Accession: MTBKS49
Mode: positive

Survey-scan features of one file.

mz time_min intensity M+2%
918.132 4.55 2.3e2 -
1157.338 4.55 2.2e2 19
433.611 4.55 2.1e2 -
601.155 4.56 3.9e2 12
571.085 4.56 2.9e2 53
1064.192 4.56 2.0e2 47
674.113 4.56 2.0e2 -
530.058 4.57 7.6e2 55
676.119 4.57 7.0e2 -
681.100 4.57 3.2e2 53
717.147 4.57 2.5e2 -
609.178 4.62 4.1e3 9
463.120 4.63 1.6e3 -
465.104 4.63 4.0e2 -
560.072 4.63 2.6e2 -
303.048 4.63 2.0e2 -
438.235 4.65 1.5e3 6
558.282 4.68 2.8e2 -
498.258 4.69 9.3e2 9
528.270 4.71 4.3e2 -
346.998 4.71 4.0e2 51
188.109 4.73 1.9e2 -
355.116 4.74 3.2e2 -
468.248 4.75 9.5e2 6
147.044 4.79 2.1e2 -
336.982 4.80 2.1e2 -
903.146 4.82 2.5e2 -
737.085 4.83 2.7e3 48
207.051 4.83 1.9e3 -
1077.168 4.83 1.0e3 57
735.087 4.83 4.6e2 -
231.974 4.83 3.5e2 -
319.025 4.83 3.4e2 -
341.083 4.83 3.4e2 -
175.037 4.83 3.2e2 -
703.145 4.83 2.4e2 -
1417.252 4.83 2.3e2 62
379.041 4.83 2.3e2 -
208.068 4.84 8.0e2 -
394.040 4.84 7.2e2 -
